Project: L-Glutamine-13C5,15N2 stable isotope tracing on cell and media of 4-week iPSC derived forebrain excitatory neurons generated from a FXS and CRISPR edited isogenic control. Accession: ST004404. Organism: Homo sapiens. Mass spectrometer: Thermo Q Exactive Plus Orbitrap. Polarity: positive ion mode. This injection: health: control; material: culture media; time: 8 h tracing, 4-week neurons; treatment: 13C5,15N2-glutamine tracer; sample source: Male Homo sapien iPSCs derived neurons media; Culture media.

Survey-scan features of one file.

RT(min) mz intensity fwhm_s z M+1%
2.11 223.169 4.1e5 16 - -
2.11 288.253 4.0e5 13 - -
2.11 745.556 3.8e5 24 - -
2.11 218.121 3.8e5 10 - -
2.11 167.107 3.6e5 24 - -
2.11 127.076 3.1e5 17 - -
2.11 348.238 3.0e5 19 - -
2.11 324.163 3.0e5 17 - -
2.11 367.132 3.0e5 6 - -
2.11 485.358 2.7e5 9 - -
2.11 237.133 2.4e5 13 - -
2.11 221.117 2.4e5 22 - -
2.11 269.211 2.3e5 10 - -
2.11 334.186 2.3e5 10 - -
2.11 211.169 2.2e5 16 - -
2.11 292.137 2.1e5 22 - -
2.11 778.537 2.1e5 14 - -
2.11 775.602 1.6e5 13 - -
2.11 773.587 1.5e5 14 - -
2.14 177.112 7.7e5 23 - -
2.14 312.238 6.4e5 9 1 25
2.14 153.091 4.3e5 16 - -
2.14 210.170 2.9e5 10 - -
2.14 283.154 2.7e5 19 - -
2.14 346.222 2.7e5 19 - -
2.14 135.117 2.6e5 24 - -
2.14 798.598 2.5e5 32 - -
2.14 71.051 2.3e5 9 - -
2.14 125.060 1.7e5 22 - -
2.14 766.605 1.6e5 17 - -
2.14 729.561 1.6e5 17 - -
2.14 203.107 1.5e5 17 - -
2.14 117.091 1.5e5 17 - -
2.16 109.102 7.7e5 23 - -
2.16 241.178 7.6e5 11 - -
2.16 320.207 7.3e5 14 - -
2.16 205.155 7.1e5 9 - -
2.16 746.605 7.0e5 24 - -
2.16 317.215 7.0e5 11 - -
2.16 165.091 6.9e5 23 - -
